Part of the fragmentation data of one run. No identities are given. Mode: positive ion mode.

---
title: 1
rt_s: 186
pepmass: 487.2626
mz: [188.1018, 203.1105, 382.1588, 460.4671, 476.2686, 484.2535, 484.3081, 484.7557, 485.2516, 487.2617]
abundance: [4, 3, 4, 3, 7, 14, 3, 4, 6, 100]

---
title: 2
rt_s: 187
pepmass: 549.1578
mz: [134.0911, 193.1928, 231.0135, 321.0580, 351.0645, 421.1532, 428.4970, 506.2385, 547.1848, 549.1621]
abundance: [4, 5, 5, 5, 4, 4, 5, 6, 14, 100]

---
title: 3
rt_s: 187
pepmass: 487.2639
mz: [89.0575, 125.0971, 214.1321, 221.1490, 415.2460, 429.2466, 476.2600, 484.2555, 484.7644, 487.2630]
abundance: [13, 11, 12, 12, 15, 12, 11, 24, 14, 100]

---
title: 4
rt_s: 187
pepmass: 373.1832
mz: [125.0220, 155.0338, 180.9668, 211.0917, 226.0336, 258.0851, 261.0655, 289.9389, 325.0526, 373.1832]
abundance: [7, 6, 6, 6, 8, 6, 6, 6, 9, 100]

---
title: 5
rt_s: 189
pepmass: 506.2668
mz: [89.0606, 133.0880, 177.1115, 233.0624, 305.1603, 497.6768, 498.2882, 498.7936, 503.2468, 506.2663]
abundance: [33, 29, 11, 12, 10, 10, 51, 10, 10, 100]

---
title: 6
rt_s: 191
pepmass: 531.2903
mz: [225.1191, 230.0811, 289.0971, 437.2212, 464.0110, 476.7742, 489.8112, 521.1898, 528.2801, 531.2913]
abundance: [6, 5, 6, 7, 6, 6, 6, 6, 8, 100]

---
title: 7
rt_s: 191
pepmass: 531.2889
mz: [112.0795, 220.1028, 261.1520, 456.5020, 520.2896, 520.8019, 528.2762, 528.7872, 529.2762, 531.2886]
abundance: [3, 3, 4, 3, 7, 3, 10, 11, 5, 100]

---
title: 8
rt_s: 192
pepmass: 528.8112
mz: [89.0569, 133.0845, 179.0776, 269.0137, 303.1594, 309.2014, 320.8286, 333.0215, 365.1637, 389.0948]
abundance: [45, 100, 38, 40, 38, 38, 36, 40, 46, 47]

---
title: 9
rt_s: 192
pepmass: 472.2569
mz: [86.0956, 166.0917, 169.0623, 187.9529, 232.1328, 279.0713, 360.9771, 461.7712, 470.2566, 472.2567]
abundance: [6, 10, 7, 6, 6, 6, 6, 7, 12, 100]

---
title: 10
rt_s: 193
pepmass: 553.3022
mz: [295.1480, 385.2189, 393.0662, 418.2094, 486.0735, 550.2991, 550.7975, 551.2163, 551.2950, 553.3027]
abundance: [7, 7, 7, 8, 7, 24, 15, 15, 17, 100]

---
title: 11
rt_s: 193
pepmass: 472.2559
mz: [141.0949, 144.0756, 179.0773, 239.1492, 276.1546, 349.0246, 360.6865, 451.2622, 469.7669, 472.2596]
abundance: [10, 9, 10, 8, 9, 10, 11, 10, 12, 100]

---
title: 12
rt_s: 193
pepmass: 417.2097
mz: [89.0615, 124.9897, 135.0068, 177.1115, 191.0689, 199.1281, 265.1040, 344.8658, 362.0858, 417.2097]
abundance: [7, 7, 9, 8, 9, 8, 11, 9, 8, 100]

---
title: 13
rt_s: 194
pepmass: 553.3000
mz: [225.1176, 396.2151, 481.2646, 506.2345, 533.9912, 534.3284, 542.3107, 550.3087, 551.2985, 553.3010]
abundance: [9, 8, 8, 7, 10, 7, 18, 9, 9, 100]

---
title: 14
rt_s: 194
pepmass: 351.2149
mz: [135.0802, 235.0900, 238.9380, 297.1882, 297.9509, 305.1041, 306.1672, 333.2012, 349.1987, 351.2181]
abundance: [8, 21, 10, 10, 10, 12, 9, 14, 13, 100]

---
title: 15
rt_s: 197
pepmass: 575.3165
mz: [191.1160, 245.0558, 246.0606, 315.0866, 349.0046, 387.1259, 403.2337, 572.8102, 573.2984, 575.3112]
abundance: [10, 10, 11, 11, 10, 11, 10, 29, 11, 100]

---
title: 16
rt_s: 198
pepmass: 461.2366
mz: [225.0406, 239.0608, 260.1786, 261.1225, 277.1422, 335.9895, 403.1640, 415.2405, 426.2925, 461.2372]
abundance: [7, 7, 7, 6, 6, 7, 6, 8, 7, 100]

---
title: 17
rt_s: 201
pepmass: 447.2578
mz: [161.0611, 172.0690, 178.0091, 183.0378, 225.0878, 333.1741, 387.0246, 429.2094, 445.2397, 447.2587]
abundance: [9, 10, 11, 11, 9, 11, 10, 16, 12, 100]

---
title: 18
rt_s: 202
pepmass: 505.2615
mz: [211.1569, 259.0893, 283.1195, 315.0992, 339.0909, 340.1351, 445.1724, 503.2130, 503.3250, 505.2624]
abundance: [8, 9, 8, 8, 10, 8, 11, 16, 8, 100]

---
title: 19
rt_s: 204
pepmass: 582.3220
mz: [151.0751, 236.0582, 289.0930, 290.0576, 333.0622, 406.1589, 538.3582, 553.3259, 579.8666, 582.3201]
abundance: [9, 10, 9, 10, 9, 10, 9, 10, 11, 100]

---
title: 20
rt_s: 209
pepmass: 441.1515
mz: [186.1162, 227.9188, 255.0135, 296.0952, 301.0128, 335.0802, 340.7292, 363.1525, 435.7140, 441.1483]
abundance: [9, 8, 8, 8, 9, 8, 9, 13, 9, 100]

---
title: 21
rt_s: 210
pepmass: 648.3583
mz: [144.0773, 210.1163, 239.0134, 290.9210, 394.0650, 424.5053, 645.0142, 645.3459, 645.8932, 648.3588]
abundance: [11, 12, 13, 11, 13, 13, 12, 12, 16, 100]

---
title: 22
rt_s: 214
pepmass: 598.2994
mz: [184.0721, 185.0785, 243.1606, 273.1384, 343.9931, 361.1768, 382.2391, 596.1645, 596.3630, 598.3036]
abundance: [100, 15, 12, 11, 11, 17, 15, 12, 18, 35]

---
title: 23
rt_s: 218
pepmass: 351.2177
mz: [171.9520, 201.9914, 223.0182, 242.0991, 259.0439, 281.1033, 296.0980, 337.2116, 349.1976, 351.2130]
abundance: [4, 4, 4, 4, 4, 6, 4, 4, 12, 100]

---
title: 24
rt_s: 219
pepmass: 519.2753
mz: [133.0851, 193.1009, 310.9788, 339.1129, 343.8847, 381.1169, 415.1490, 503.0394, 517.3066, 519.2784]
abundance: [11, 4, 5, 4, 5, 4, 4, 4, 4, 100]

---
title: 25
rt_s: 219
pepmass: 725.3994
mz: [133.0856, 345.1364, 397.2315, 431.4299, 445.6636, 572.9905, 587.6249, 662.5709, 698.8275, 725.3931]
abundance: [11, 8, 9, 8, 8, 8, 9, 8, 8, 100]

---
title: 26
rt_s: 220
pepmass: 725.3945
mz: [289.1094, 319.0864, 327.0746, 443.2310, 478.2290, 555.6252, 624.6443, 625.6942, 723.4698, 725.3861]
abundance: [7, 7, 9, 8, 7, 7, 8, 7, 7, 100]

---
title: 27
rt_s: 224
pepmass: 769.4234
mz: [215.1275, 345.1077, 352.9343, 464.2562, 509.5494, 566.8167, 630.0717, 659.8986, 766.2666, 769.4235]
abundance: [9, 8, 8, 7, 7, 9, 11, 9, 7, 100]

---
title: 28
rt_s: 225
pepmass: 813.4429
mz: [195.0971, 380.9977, 473.4518, 474.1585, 531.5406, 571.1930, 810.4628, 810.6761, 811.3693, 813.4425]
abundance: [7, 5, 5, 7, 5, 7, 6, 5, 6, 100]

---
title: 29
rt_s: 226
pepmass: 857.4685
mz: [195.0977, 206.0707, 216.1136, 358.2292, 525.6611, 697.9885, 727.3996, 758.8110, 768.2520, 857.4689]
abundance: [5, 6, 6, 8, 6, 5, 10, 6, 5, 100]

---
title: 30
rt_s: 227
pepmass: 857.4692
mz: [215.1298, 235.1059, 277.0852, 343.1107, 434.9988, 690.1271, 696.6844, 793.3069, 854.4167, 857.4678]
abundance: [5, 6, 7, 6, 6, 7, 6, 6, 6, 100]

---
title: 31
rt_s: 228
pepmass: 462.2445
mz: [89.0574, 311.2770, 374.1888, 428.1469, 435.2619, 442.2466, 459.2497, 460.2232, 460.2648, 462.2462]
abundance: [11, 11, 12, 14, 12, 16, 31, 11, 11, 100]

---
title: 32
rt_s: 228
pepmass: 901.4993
mz: [456.9335, 481.0214, 554.7653, 594.1072, 622.0149, 626.7577, 691.8231, 748.4937, 853.2609, 901.4962]
abundance: [11, 8, 9, 10, 8, 9, 8, 10, 11, 100]

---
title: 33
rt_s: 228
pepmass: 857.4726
mz: [167.0290, 178.1352, 343.7966, 428.0874, 522.9990, 541.6451, 604.4087, 692.6202, 769.9174, 857.4717]
abundance: [9, 9, 8, 8, 12, 10, 8, 9, 12, 100]

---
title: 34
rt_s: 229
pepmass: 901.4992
mz: [86.0145, 260.1678, 313.1138, 500.0591, 605.2451, 619.2684, 650.2116, 670.5388, 804.2430, 901.5020]
abundance: [8, 6, 7, 7, 7, 6, 6, 8, 6, 100]

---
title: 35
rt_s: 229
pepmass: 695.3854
mz: [153.0972, 184.1088, 229.1221, 355.0401, 387.1918, 484.7460, 575.1454, 579.0380, 586.3020, 695.3791]
abundance: [12, 10, 7, 7, 7, 7, 7, 7, 7, 100]

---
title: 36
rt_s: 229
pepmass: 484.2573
mz: [89.0594, 97.1009, 155.1021, 215.1306, 458.8634, 464.7712, 481.7571, 482.2220, 482.7531, 484.2579]
abundance: [14, 13, 12, 19, 13, 14, 15, 16, 14, 100]

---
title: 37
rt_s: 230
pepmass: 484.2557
mz: [145.1048, 215.1255, 226.0611, 311.0822, 365.1893, 464.2419, 481.2562, 481.3314, 481.7537, 484.2577]
abundance: [7, 7, 5, 7, 6, 8, 9, 7, 14, 100]

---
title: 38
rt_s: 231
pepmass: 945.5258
mz: [215.1317, 382.0644, 557.7130, 589.3122, 610.9347, 757.3605, 757.4401, 898.8810, 943.3807, 945.5226]
abundance: [11, 12, 12, 11, 9, 10, 10, 11, 10, 100]

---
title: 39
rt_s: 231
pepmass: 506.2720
mz: [172.1120, 259.0410, 278.0318, 336.3771, 403.2201, 489.2750, 503.2641, 503.7537, 504.2649, 506.2676]
abundance: [9, 9, 8, 9, 10, 8, 24, 22, 10, 100]

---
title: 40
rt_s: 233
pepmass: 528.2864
mz: [133.0866, 173.1374, 186.9790, 189.1150, 215.1284, 251.0795, 517.2872, 525.2774, 525.7859, 528.2855]
abundance: [9, 7, 7, 13, 11, 9, 8, 12, 13, 100]

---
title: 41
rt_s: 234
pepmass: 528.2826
mz: [215.1294, 216.1327, 442.2509, 508.2861, 508.7891, 525.2739, 525.7828, 526.2591, 526.7795, 528.2814]
abundance: [9, 6, 6, 6, 10, 23, 16, 10, 7, 100]

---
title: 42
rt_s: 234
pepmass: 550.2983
mz: [89.0565, 215.1288, 277.1815, 303.1843, 341.0100, 508.2971, 525.2568, 547.2958, 547.7841, 550.2954]
abundance: [18, 14, 9, 15, 10, 10, 12, 45, 18, 100]

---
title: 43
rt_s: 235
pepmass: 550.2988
mz: [155.0957, 215.1272, 428.1457, 428.2616, 465.4948, 547.2923, 547.3608, 547.7963, 548.3035, 548.7796]
abundance: [24, 39, 26, 24, 23, 100, 30, 34, 31, 29]

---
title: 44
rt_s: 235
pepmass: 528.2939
mz: [89.0582, 126.0996, 133.0864, 215.1292, 216.9181, 288.9975, 422.5090, 442.2375, 523.3139, 525.7737]
abundance: [26, 23, 71, 100, 23, 22, 23, 35, 23, 41]

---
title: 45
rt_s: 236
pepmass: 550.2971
mz: [161.0910, 215.1307, 530.3019, 530.8024, 541.8430, 547.2943, 547.8061, 548.3009, 548.3588, 550.2959]
abundance: [9, 23, 13, 20, 9, 20, 15, 14, 14, 100]

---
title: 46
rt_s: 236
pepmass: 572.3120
mz: [133.0853, 147.0520, 215.1247, 222.0522, 238.1254, 361.2039, 486.2705, 552.8113, 569.7946, 572.3035]
abundance: [7, 7, 24, 6, 7, 6, 6, 8, 8, 100]

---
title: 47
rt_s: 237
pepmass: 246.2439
mz: [88.0710, 131.0055, 168.1437, 198.9843, 201.0753, 208.9781, 226.1781, 227.1834, 229.2298, 246.2442]
abundance: [4, 6, 5, 4, 3, 4, 7, 13, 4, 100]

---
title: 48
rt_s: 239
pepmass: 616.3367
mz: [245.9363, 246.9209, 247.9328, 287.9496, 288.9305, 329.9569, 331.9527, 475.9951, 540.0080, 616.3367]
abundance: [59, 29, 30, 27, 24, 26, 21, 28, 26, 100]

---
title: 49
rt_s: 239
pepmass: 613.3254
mz: [238.0545, 307.1473, 325.1658, 420.1591, 420.2567, 456.0118, 509.1982, 509.9568, 552.2713, 611.3128]
abundance: [73, 64, 76, 76, 100, 71, 69, 71, 78, 69]

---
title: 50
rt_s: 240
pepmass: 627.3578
mz: [147.0809, 215.1252, 265.9567, 373.9700, 425.0651, 610.8331, 623.0475, 624.0328, 624.3520, 625.0368]
abundance: [8, 16, 8, 8, 9, 11, 8, 100, 13, 19]

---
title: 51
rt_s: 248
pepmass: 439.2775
mz: [118.0142, 163.0390, 219.9362, 321.9799, 384.1134, 393.0374, 417.0193, 420.9627, 437.2331, 439.2779]
abundance: [2, 3, 2, 2, 2, 3, 2, 2, 3, 100]

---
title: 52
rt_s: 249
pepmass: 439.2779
mz: [209.0753, 248.9922, 261.1290, 297.8121, 301.0265, 328.1452, 374.9869, 391.0094, 437.2526, 439.2782]
abundance: [2, 2, 2, 2, 2, 2, 2, 2, 3, 100]

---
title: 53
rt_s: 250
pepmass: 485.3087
mz: [177.1221, 204.9302, 224.1348, 272.1470, 274.1261, 345.9815, 431.2775, 446.4622, 465.2579, 485.3085]
abundance: [5, 7, 7, 5, 6, 7, 6, 6, 5, 100]

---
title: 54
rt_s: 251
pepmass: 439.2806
mz: [172.1179, 236.0998, 261.0205, 285.0258, 391.1944, 417.8792, 423.1221, 437.2160, 437.2453, 439.2764]
abundance: [5, 4, 4, 7, 4, 4, 11, 5, 5, 100]

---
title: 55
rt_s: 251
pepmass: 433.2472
mz: [97.1007, 171.1009, 189.1121, 190.1159, 227.1276, 245.1379, 246.1398, 398.2360, 415.2322, 431.7466]
abundance: [15, 28, 21, 15, 100, 59, 16, 21, 86, 14]

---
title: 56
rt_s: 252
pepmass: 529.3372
mz: [124.0811, 213.1181, 215.1287, 236.0664, 313.0579, 400.7878, 411.1413, 527.2725, 527.3277, 529.3333]
abundance: [6, 6, 6, 6, 5, 6, 7, 10, 6, 100]

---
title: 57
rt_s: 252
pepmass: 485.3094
mz: [89.0520, 184.9831, 209.0643, 214.9586, 241.1977, 260.1313, 308.1741, 433.2525, 483.2514, 485.3104]
abundance: [8, 9, 8, 8, 8, 8, 10, 9, 13, 100]

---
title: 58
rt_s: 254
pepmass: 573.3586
mz: [87.0448, 115.0369, 181.0851, 194.1013, 227.1679, 363.9296, 513.1296, 571.2836, 571.3231, 573.3602]
abundance: [9, 7, 9, 7, 7, 9, 9, 16, 13, 100]

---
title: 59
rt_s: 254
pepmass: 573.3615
mz: [205.1447, 291.1992, 313.1354, 404.1631, 473.2597, 474.6520, 534.2477, 571.3425, 571.8033, 573.3610]
abundance: [6, 7, 7, 5, 8, 5, 7, 11, 5, 100]

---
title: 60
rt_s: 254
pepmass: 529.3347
mz: [79.0543, 99.0450, 130.1066, 156.1757, 277.0974, 301.8561, 438.2870, 456.0462, 527.3217, 529.3373]
abundance: [8, 9, 8, 9, 8, 10, 11, 8, 12, 100]

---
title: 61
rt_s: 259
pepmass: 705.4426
mz: [263.0624, 321.0547, 348.0746, 366.1510, 436.0565, 556.2338, 644.0108, 644.0513, 670.0977, 705.4380]
abundance: [10, 11, 10, 10, 10, 11, 30, 19, 10, 100]

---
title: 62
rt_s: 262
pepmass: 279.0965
mz: [168.0561, 172.0350, 201.0424, 206.1295, 219.0605, 245.1523, 257.0193, 257.1896, 264.0648, 279.0936]
abundance: [5, 6, 22, 6, 9, 6, 6, 5, 5, 100]

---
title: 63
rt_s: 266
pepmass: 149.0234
mz: [80.0271, 105.0700, 121.0283, 149.0211]
abundance: [6, 12, 14, 100]

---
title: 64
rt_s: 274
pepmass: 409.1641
mz: [203.9950, 295.1056, 303.0746, 309.1774, 322.9556, 326.9957, 407.0475, 407.1443, 407.2516, 409.1603]
abundance: [9, 7, 10, 8, 9, 9, 14, 8, 8, 100]

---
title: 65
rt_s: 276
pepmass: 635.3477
mz: [89.0598, 125.0941, 163.0268, 206.1328, 277.0885, 476.9918, 479.9339, 632.3397, 633.3470, 635.3433]
abundance: [12, 12, 11, 17, 12, 15, 12, 13, 20, 100]

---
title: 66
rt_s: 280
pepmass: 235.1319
mz: [95.0836, 121.0999, 133.9927, 191.0026, 191.1082, 199.0679, 202.1463, 210.1368, 219.0079, 235.1300]
abundance: [7, 8, 7, 6, 18, 12, 9, 11, 7, 100]

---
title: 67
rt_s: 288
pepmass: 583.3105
mz: [157.1042, 191.0424, 211.0957, 212.1250, 227.1351, 328.6606, 479.2386, 488.6937, 501.3006, 583.3152]
abundance: [9, 8, 10, 8, 12, 8, 7, 9, 8, 100]

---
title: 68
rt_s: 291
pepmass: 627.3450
mz: [171.1389, 322.1234, 373.2328, 516.2680, 559.0208, 622.0460, 624.0344, 624.3431, 625.3336, 627.3533]
abundance: [13, 11, 13, 11, 12, 13, 100, 12, 12, 23]

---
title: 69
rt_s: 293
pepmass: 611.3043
mz: [109.1012, 201.1157, 243.0422, 277.0854, 304.1769, 437.2143, 440.2088, 451.1222, 457.2531, 611.3077]
abundance: [7, 6, 7, 9, 7, 7, 6, 6, 6, 100]

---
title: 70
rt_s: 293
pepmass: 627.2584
mz: [212.9111, 249.0650, 270.9303, 457.1789, 542.0198, 554.3198, 622.0333, 624.0314, 625.0173, 627.2629]
abundance: [9, 11, 10, 10, 15, 9, 11, 100, 14, 21]

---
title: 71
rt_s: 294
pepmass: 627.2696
mz: [199.1286, 227.1278, 395.1255, 448.5316, 477.9850, 542.0263, 622.0437, 624.0352, 625.0364, 627.2719]
abundance: [19, 17, 12, 12, 13, 12, 16, 100, 29, 35]

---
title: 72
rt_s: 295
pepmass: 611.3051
mz: [106.9930, 152.0593, 182.0654, 299.6791, 341.7001, 423.2053, 493.5740, 514.2427, 535.8027, 611.3098]
abundance: [9, 10, 12, 12, 11, 18, 13, 11, 11, 100]

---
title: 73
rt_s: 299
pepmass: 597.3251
mz: [211.9775, 278.1759, 388.1733, 393.2276, 437.1872, 437.2237, 485.5282, 595.2717, 595.3435, 597.3283]
abundance: [10, 11, 11, 9, 16, 13, 10, 14, 50, 100]

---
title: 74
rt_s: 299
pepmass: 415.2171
mz: [107.0838, 119.0863, 120.0938, 130.9359, 135.0841, 147.0671, 159.0248, 254.0700, 361.1081, 373.7542]
abundance: [5, 100, 7, 7, 10, 7, 5, 6, 8, 5]

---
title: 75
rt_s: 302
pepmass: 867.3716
mz: [230.7471, 437.1926, 453.1659, 454.1721, 455.1655, 456.1533, 646.4163, 661.3057, 865.4339, 865.5115]
abundance: [10, 24, 100, 34, 16, 12, 10, 12, 11, 10]

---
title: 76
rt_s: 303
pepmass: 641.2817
mz: [227.1284, 245.0655, 263.9055, 330.1791, 437.1990, 452.1835, 453.1767, 471.1911, 639.2917, 641.2828]
abundance: [37, 15, 11, 11, 18, 11, 39, 22, 15, 100]

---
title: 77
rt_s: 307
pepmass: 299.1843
mz: [85.0634, 175.0760, 180.1447, 181.1215, 220.9078, 278.9289, 280.2444, 281.2088, 297.1583, 299.1810]
abundance: [8, 9, 8, 7, 7, 10, 10, 15, 9, 100]

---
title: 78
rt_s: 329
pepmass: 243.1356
mz: [85.0645, 97.1049, 152.1047, 159.9797, 193.1871, 201.1402, 223.0507, 231.1427, 237.0268, 243.1381]
abundance: [8, 10, 11, 10, 10, 10, 7, 10, 7, 100]

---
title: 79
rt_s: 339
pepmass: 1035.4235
mz: [238.1194, 292.0956, 293.1054, 460.3164, 529.1522, 529.2074, 530.2096, 531.2162, 899.6227, 1027.4196]
abundance: [10, 20, 9, 8, 12, 100, 46, 13, 8, 10]

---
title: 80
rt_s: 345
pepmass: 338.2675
mz: [105.0691, 137.0128, 213.1615, 216.0810, 237.1018, 288.1223, 294.9684, 299.1620, 300.1091, 338.2643]
abundance: [4, 4, 4, 7, 5, 5, 4, 5, 6, 100]

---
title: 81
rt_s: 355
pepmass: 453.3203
mz: [121.0993, 203.0488, 241.0883, 249.2294, 251.0479, 256.0806, 309.0426, 314.1273, 435.2047, 453.3250]
abundance: [9, 8, 8, 13, 8, 8, 8, 11, 8, 100]

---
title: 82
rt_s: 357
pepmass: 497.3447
mz: [184.0696, 226.9722, 233.0824, 278.0603, 419.0359, 453.2927, 494.3016, 494.7957, 495.2169, 497.3425]
abundance: [13, 6, 6, 8, 7, 6, 7, 15, 11, 100]

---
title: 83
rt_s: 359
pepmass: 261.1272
mz: [99.9863, 168.9701, 201.0854, 218.1440, 227.9813]
abundance: [56, 66, 56, 88, 100]

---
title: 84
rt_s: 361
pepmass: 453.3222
mz: [96.0931, 134.1114, 244.8764, 303.1976, 331.2128, 353.0143, 361.1783, 390.1459, 422.2344, 453.3239]
abundance: [11, 9, 9, 8, 10, 8, 8, 9, 9, 100]

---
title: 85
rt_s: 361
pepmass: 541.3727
mz: [89.0616, 111.1207, 174.0180, 339.6783, 409.8885, 474.2153, 520.1342, 538.3528, 538.8271, 541.3724]
abundance: [9, 9, 9, 12, 9, 10, 10, 11, 16, 100]

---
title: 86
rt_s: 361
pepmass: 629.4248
mz: [297.2578, 353.9749, 387.2827, 453.2418, 541.1506, 547.1531, 626.3632, 627.3234, 627.3776, 629.4262]
abundance: [8, 9, 10, 8, 9, 11, 8, 17, 13, 100]

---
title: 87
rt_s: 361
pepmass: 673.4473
mz: [174.1248, 285.2296, 320.9772, 337.1869, 488.1111, 670.4199, 670.4630, 671.3666, 671.4442, 673.4482]
abundance: [10, 13, 10, 16, 13, 15, 11, 11, 14, 100]

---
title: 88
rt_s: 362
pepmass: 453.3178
mz: [121.1022, 177.1652, 183.0369, 285.2700, 289.9388, 366.2115, 390.6603, 417.7789, 433.2107, 453.3213]
abundance: [9, 8, 9, 8, 8, 9, 8, 10, 11, 100]

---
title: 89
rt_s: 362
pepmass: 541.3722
mz: [178.1110, 228.9906, 232.1846, 251.0454, 269.0241, 408.1740, 479.1981, 522.7172, 538.8107, 541.3713]
abundance: [7, 8, 6, 8, 6, 6, 7, 7, 14, 100]

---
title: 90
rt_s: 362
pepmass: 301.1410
mz: [147.1186, 155.0744, 155.1100, 194.0445, 239.0113, 243.9595, 288.0638, 292.9872, 299.1761, 301.1427]
abundance: [10, 8, 7, 7, 7, 12, 10, 11, 16, 100]

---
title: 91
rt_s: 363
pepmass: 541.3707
mz: [254.9324, 257.1641, 299.0683, 327.1877, 383.1718, 538.3439, 538.7593, 539.3333, 539.3640, 541.3701]
abundance: [9, 7, 7, 7, 8, 8, 7, 7, 12, 100]

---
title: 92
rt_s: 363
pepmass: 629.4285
mz: [119.0871, 223.0940, 273.0368, 435.2017, 443.0233, 626.4009, 626.8918, 627.3174, 627.3926, 629.4274]
abundance: [11, 6, 6, 9, 6, 6, 8, 7, 15, 100]

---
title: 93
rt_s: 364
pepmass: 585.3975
mz: [305.2095, 307.2621, 308.2675, 332.1638, 390.1871, 462.0658, 487.1139, 582.3604, 583.3669, 585.3951]
abundance: [8, 7, 7, 6, 8, 6, 6, 18, 15, 100]

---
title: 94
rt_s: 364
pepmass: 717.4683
mz: [133.0783, 241.9601, 311.1879, 457.2634, 481.3016, 548.6820, 619.1951, 648.7527, 715.4307, 717.4769]
abundance: [9, 10, 10, 10, 9, 10, 11, 10, 13, 100]

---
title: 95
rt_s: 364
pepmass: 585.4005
mz: [136.9138, 207.0207, 237.1416, 492.1126, 570.8484, 582.3630, 583.0425, 583.3189, 583.8534, 585.3955]
abundance: [4, 5, 5, 4, 4, 12, 4, 4, 5, 100]

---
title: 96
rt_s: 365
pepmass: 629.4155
mz: [89.0635, 93.0673, 163.1082, 187.0245, 356.1390, 450.7066, 626.3853, 626.8680, 627.4373, 629.4221]
abundance: [10, 11, 10, 15, 10, 9, 16, 10, 11, 100]

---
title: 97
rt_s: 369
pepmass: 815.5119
mz: [203.0548, 348.1570, 351.1381, 403.1995, 796.5138, 812.4669, 812.5220, 813.4523, 813.8105, 815.5193]
abundance: [10, 11, 10, 10, 9, 16, 13, 15, 8, 100]

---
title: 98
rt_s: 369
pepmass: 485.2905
mz: [89.0593, 127.1504, 359.1978, 417.7057, 450.9923, 467.7096, 468.7611, 474.3128, 482.7765, 485.2875]
abundance: [22, 15, 12, 12, 14, 10, 10, 10, 10, 100]

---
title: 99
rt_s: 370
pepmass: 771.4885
mz: [86.0951, 137.0960, 208.0491, 278.2517, 279.0625, 383.1392, 618.3271, 632.0425, 724.6815, 771.4838]
abundance: [3, 3, 4, 4, 4, 3, 3, 4, 3, 100]

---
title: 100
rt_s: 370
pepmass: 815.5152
mz: [286.9785, 391.3033, 395.3278, 434.0356, 576.6245, 729.3813, 812.4789, 812.5545, 813.6685, 815.5103]
abundance: [3, 4, 5, 4, 4, 4, 4, 7, 3, 100]

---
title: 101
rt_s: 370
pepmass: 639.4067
mz: [184.0702, 199.1290, 281.1712, 466.3538, 505.3258, 597.0581, 622.3047, 637.3514, 637.8505, 639.4033]
abundance: [10, 6, 5, 6, 6, 5, 5, 10, 5, 100]

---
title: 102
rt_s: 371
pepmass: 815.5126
mz: [123.0883, 197.0804, 328.2312, 431.2421, 463.2540, 530.1226, 613.3136, 729.4052, 811.5287, 815.5145]
abundance: [3, 3, 3, 3, 3, 3, 3, 3, 3, 100]

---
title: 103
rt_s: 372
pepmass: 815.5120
mz: [127.0430, 316.0570, 375.1947, 571.5258, 726.2386, 729.3845, 730.4036, 811.4678, 811.5714, 815.5153]
abundance: [4, 3, 4, 3, 4, 8, 3, 5, 4, 100]

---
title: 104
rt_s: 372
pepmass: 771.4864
mz: [262.0992, 271.1507, 479.2283, 507.2738, 685.3749, 768.4570, 769.4441, 769.4814, 769.9484, 771.4866]
abundance: [2, 2, 2, 2, 5, 2, 2, 2, 2, 100]

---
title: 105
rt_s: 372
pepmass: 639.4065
mz: [164.1051, 184.0730, 307.1606, 331.1733, 347.6823, 390.1337, 461.0106, 553.3031, 554.2983, 639.4094]
abundance: [2, 2, 1, 2, 2, 1, 2, 4, 2, 100]

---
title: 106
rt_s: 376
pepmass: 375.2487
mz: [149.0079, 229.9190, 248.9625, 267.0386, 279.2572, 319.2217, 331.9736, 351.9635, 372.0804, 375.2520]
abundance: [8, 10, 9, 7, 7, 8, 7, 7, 14, 100]

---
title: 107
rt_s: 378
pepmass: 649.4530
mz: [147.1163, 164.1066, 184.0666, 309.2843, 374.2388, 495.3249, 646.4130, 646.8896, 647.3376, 649.4506]
abundance: [7, 6, 6, 6, 8, 6, 9, 9, 12, 100]

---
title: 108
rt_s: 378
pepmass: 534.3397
mz: [89.0610, 145.0873, 303.2191, 323.2578, 371.2232, 515.4713, 520.6506, 531.3870, 532.3959, 534.3424]
abundance: [11, 7, 7, 7, 7, 7, 7, 60, 21, 100]

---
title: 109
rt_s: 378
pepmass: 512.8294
mz: [123.0843, 133.0859, 195.1251, 349.0307, 412.0883, 427.3181, 509.8131, 510.3416, 511.3102, 512.8253]
abundance: [15, 10, 9, 10, 9, 10, 15, 15, 9, 100]

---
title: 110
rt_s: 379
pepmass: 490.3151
mz: [134.0973, 257.1523, 312.8885, 487.2981, 487.3640, 487.8056, 488.2878, 488.3658, 488.4214, 490.3127]
abundance: [5, 7, 5, 5, 43, 9, 10, 8, 5, 100]

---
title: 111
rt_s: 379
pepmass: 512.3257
mz: [133.0861, 177.1079, 221.1404, 277.0984, 327.2021, 453.1456, 501.8538, 509.3343, 510.3390, 512.3221]
abundance: [16, 18, 10, 10, 15, 11, 11, 54, 14, 100]

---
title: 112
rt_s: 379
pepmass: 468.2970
mz: [89.0543, 99.1185, 133.0819, 144.0701, 155.0969, 220.9424, 222.0663, 465.3034, 466.3796, 468.2987]
abundance: [9, 12, 10, 8, 11, 9, 10, 13, 10, 100]

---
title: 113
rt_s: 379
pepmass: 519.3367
mz: [92.0576, 117.0947, 188.1106, 258.1143, 375.1957, 488.2994, 498.2939, 501.2302, 517.3681, 519.3326]
abundance: [8, 12, 8, 10, 9, 8, 18, 9, 100, 76]

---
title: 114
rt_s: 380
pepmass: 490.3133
mz: [89.0559, 133.0853, 177.1020, 333.1881, 449.3000, 487.3014, 487.3562, 487.7993, 488.3664, 490.3118]
abundance: [13, 11, 11, 10, 10, 15, 58, 11, 35, 100]

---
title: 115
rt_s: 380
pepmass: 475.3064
mz: [89.0588, 166.0908, 221.1426, 305.1708, 349.8258, 400.1621, 452.7278, 457.0148, 473.3431, 475.3056]
abundance: [18, 7, 8, 8, 9, 7, 7, 9, 94, 100]

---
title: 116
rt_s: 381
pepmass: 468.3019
mz: [89.0604, 133.0859, 175.9629, 177.1156, 188.1053, 244.0454, 283.1772, 393.4695, 465.3167, 468.2973]
abundance: [8, 9, 7, 11, 7, 9, 12, 8, 13, 100]

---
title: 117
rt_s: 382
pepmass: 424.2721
mz: [133.0812, 147.1060, 155.0988, 173.0956, 217.1364, 270.0819, 368.4431, 373.1759, 421.7665, 424.2741]
abundance: [5, 6, 6, 5, 6, 5, 5, 6, 12, 100]

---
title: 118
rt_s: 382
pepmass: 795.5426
mz: [195.1016, 320.1558, 328.0685, 505.3299, 571.8514, 685.3995, 739.6697, 792.4502, 793.5281, 795.5420]
abundance: [3, 2, 2, 3, 2, 2, 2, 2, 5, 100]
